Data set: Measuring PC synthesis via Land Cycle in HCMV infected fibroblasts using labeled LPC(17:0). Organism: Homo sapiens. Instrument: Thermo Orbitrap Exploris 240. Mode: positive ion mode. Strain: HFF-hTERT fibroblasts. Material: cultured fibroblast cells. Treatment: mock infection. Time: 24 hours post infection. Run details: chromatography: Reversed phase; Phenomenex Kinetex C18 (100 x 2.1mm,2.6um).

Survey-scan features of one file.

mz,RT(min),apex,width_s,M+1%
466.2586,12.45,3.0e5,6,-
699.2560,12.45,2.1e5,5,-
749.6213,12.45,1.2e5,4,-
277.1797,12.45,1.2e5,3,-
744.6654,12.46,6.5e5,6,61
965.7309,12.46,3.8e5,5,-
931.7724,12.46,3.7e5,7,-
932.7752,12.46,3.7e5,6,-
996.8955,12.46,2.8e5,4,-
1043.7469,12.46,2.4e5,5,-
967.7331,12.46,2.2e5,5,-
656.6334,12.46,1.8e5,5,-
976.8323,12.46,1.7e5,7,-
933.8297,12.46,1.7e5,5,-
1111.7337,12.46,1.6e5,4,-
517.4463,12.46,1.4e5,8,-
419.2620,12.46,1.4e5,7,-
662.5916,12.46,1.3e5,8,-
1283.9602,12.46,1.2e5,6,-
824.7696,12.46,1.0e5,7,-
1010.9103,12.47,1.2e6,7,72
392.2878,12.47,7.8e5,48,17
916.8316,12.47,4.9e5,7,-
600.5196,12.47,3.1e5,6,-
992.7499,12.47,3.1e5,4,58
531.4449,12.47,2.8e5,9,-
968.8627,12.47,2.1e5,7,74
479.3926,12.47,2.0e5,8,-
828.7586,12.47,1.9e5,4,-
440.3582,12.47,1.5e5,8,-
871.7628,12.47,1.4e5,4,-
712.6451,12.47,1.3e5,8,-
538.1630,12.47,1.2e5,5,-
741.7312,12.47,9.6e4,7,-
718.6483,12.47,9.2e4,4,-
419.3156,12.48,3.2e5,30,-
680.4800,12.48,8.9e4,12,-
950.9002,12.49,3.8e5,11,-
684.6139,12.49,2.0e5,9,-
572.4367,12.49,2.0e5,7,-
908.8577,12.49,1.6e5,7,-
454.3737,12.49,1.3e5,6,-
765.5777,12.49,1.3e5,9,-
560.4789,12.49,1.0e5,27,-
869.7559,12.50,3.6e5,5,74
957.7874,12.50,1.9e5,5,68
952.8323,12.51,9.2e5,8,66
1036.9256,12.51,5.1e5,5,70
982.8789,12.51,3.5e5,6,87
736.6967,12.51,2.8e5,4,64
981.8662,12.51,1.7e5,3,-
715.5790,12.51,1.7e5,4,-
1022.9097,12.51,1.6e5,3,86
601.5215,12.51,1.5e5,4,-
750.5582,12.51,1.4e5,3,-
721.6603,12.51,1.3e5,3,-
1584.3895,12.51,1.2e5,4,-
879.7413,12.51,1.1e5,9,-
481.4250,12.51,9.1e4,2,-
431.2426,12.51,8.2e4,4,-
764.7283,12.52,4.7e5,4,38
661.5893,12.52,3.7e5,9,-
767.7468,12.52,2.7e5,3,-
940.8314,12.52,2.4e5,4,55
970.8790,12.52,2.3e5,4,77
942.8453,12.52,2.2e5,6,-
905.7582,12.52,1.5e5,6,54
968.7703,12.52,1.1e5,4,-
1377.2235,12.52,8.9e4,3,-
516.3316,12.53,8.8e4,4,-
1015.9371,12.53,7.9e4,3,-
935.7939,12.55,9.1e4,10,-
911.7464,12.56,9.0e4,6,48
895.7729,12.58,6.3e5,6,-
754.7426,12.58,1.0e5,4,48
676.6084,12.58,8.9e4,6,-
770.6810,12.59,4.3e5,4,51
854.7748,12.59,3.7e5,4,56
775.6366,12.59,1.9e5,5,45
969.7735,12.59,9.4e4,9,-
687.6051,12.60,5.3e5,9,48
766.7436,12.60,4.8e5,4,-
933.7877,12.60,4.2e5,11,58
682.6498,12.60,3.6e5,9,55
873.7311,12.60,2.2e5,4,47
768.7509,12.60,8.6e4,5,-
894.8487,12.62,9.6e5,4,71
908.8636,12.62,5.4e5,3,55
998.9108,12.62,4.5e5,4,59
978.8480,12.62,2.1e5,12,86
657.5854,12.62,1.6e5,3,-
1062.9417,12.62,1.3e5,8,87
550.3525,12.62,1.1e5,12,-
363.1568,12.62,9.9e4,11,-
747.6762,12.62,8.3e4,5,-
776.7279,12.64,7.6e4,3,-
804.7592,12.65,1.0e6,4,65
725.6208,12.65,6.8e5,4,59
921.7891,12.65,1.4e5,4,-
762.7116,12.65,1.1e5,6,65
741.5941,12.65,9.0e4,4,-
916.8330,12.66,6.0e5,7,68
1000.9255,12.66,4.4e5,5,70
790.7432,12.66,2.0e5,4,53
1587.4096,12.66,1.4e5,3,-
497.3815,12.66,8.1e4,12,-
625.2367,12.67,2.3e5,16,43
299.0617,12.67,1.1e5,18,-
966.8469,12.67,1.1e5,6,-
910.8246,12.67,8.9e4,3,-
860.8071,12.67,7.5e4,4,-
835.2391,12.68,1.1e5,45,-
772.2738,12.68,8.8e4,22,-
577.5189,12.69,4.5e5,4,32
941.7317,12.69,3.1e5,4,53
968.7485,12.69,2.3e5,6,77
1260.9640,12.69,2.0e5,5,-
288.9219,12.69,1.2e5,108,-
750.5586,12.69,1.1e5,10,-
908.2577,12.69,7.9e4,20,-
1004.8641,12.69,7.8e4,6,-
1739.5993,12.70,9.8e5,4,109
1744.5538,12.70,8.0e5,4,126
951.7603,12.70,7.9e5,4,65
605.5504,12.70,3.7e5,8,47
579.5349,12.70,2.8e5,5,40
1019.7459,12.70,1.9e5,5,88
1259.9599,12.70,1.4e5,4,-
630.4784,12.70,1.4e5,10,-
909.8305,12.70,1.1e5,4,-
537.1657,12.70,1.1e5,35,-
1241.9506,12.70,1.0e5,5,-
371.1013,12.70,9.4e4,8,-
713.6199,12.70,7.7e4,4,-
954.8484,12.71,7.4e5,8,74
1038.9416,12.71,4.1e5,8,61
1274.0516,12.71,2.1e5,4,58
339.3451,12.71,1.4e5,18,-
1319.1275,12.71,1.1e5,16,-
1767.6215,12.71,1.1e5,7,-
366.3730,12.71,9.6e4,23,-
410.3477,12.71,9.0e4,13,-
1302.0067,12.71,8.7e4,6,-
1025.9296,12.71,8.3e4,6,-
558.4211,12.73,1.0e5,8,-
447.3467,12.73,8.7e4,16,-
1770.5693,12.74,1.7e5,4,171
959.8039,12.74,1.6e5,10,73
1765.6175,12.74,1.5e5,3,170
610.4102,12.74,8.7e4,17,-
830.7749,12.75,2.0e5,7,64
1536.3882,12.75,9.3e4,4,-
708.6651,12.75,8.9e4,5,-
907.2599,12.75,7.7e4,18,-
925.7612,12.77,1.1e6,5,64
754.7436,12.77,1.0e6,5,51
670.6493,12.77,7.7e5,4,48
1562.4047,12.77,4.8e5,3,111
977.7746,12.77,4.3e5,5,67
1791.6317,12.77,4.1e5,3,108
918.8487,12.77,3.3e5,8,-
746.6811,12.77,3.2e5,8,-
1796.5838,12.77,3.0e5,5,138
747.6840,12.77,2.9e5,6,20
933.8536,12.77,2.8e5,8,-
603.5344,12.77,2.1e5,4,38
1328.2216,12.77,2.1e5,4,126
740.7271,12.77,1.9e5,4,-
967.7453,12.77,1.6e5,5,-
994.7651,12.77,1.6e5,6,72
1323.2636,12.77,1.3e5,3,-
1870.5039,12.77,1.3e5,3,126
1320.1337,12.77,1.1e5,8,-
944.2688,12.77,1.1e5,4,-
712.6960,12.77,1.0e5,3,-
1285.9784,12.77,9.9e4,4,71
1301.0699,12.77,9.4e4,5,-
961.8619,12.77,9.1e4,4,-
903.7414,12.77,8.8e4,14,-
1046.7656,12.77,8.7e4,3,-
751.6365,12.78,1.2e5,7,-
701.2536,12.78,7.8e4,9,-
932.8505,12.80,9.2e5,9,-
866.8166,12.80,2.9e5,6,83
429.0887,12.80,1.0e5,60,-
834.2396,12.81,1.8e5,425,-
760.5847,12.83,1.6e5,13,50
1588.4196,12.83,1.1e5,3,85
1354.2356,12.83,1.1e5,3,109
221.1172,12.83,9.8e4,13,-
766.7435,12.84,3.4e5,5,62
980.8634,12.84,2.7e5,14,75
942.8484,12.84,2.0e5,8,57
752.7278,12.84,9.6e4,6,-
935.8034,12.85,5.1e5,6,72
1000.9269,12.85,3.4e5,7,77
738.7124,12.85,2.7e5,4,46
1380.2513,12.85,1.9e5,3,92
717.5947,12.85,1.8e5,4,53
1026.9409,12.85,1.3e5,11,64
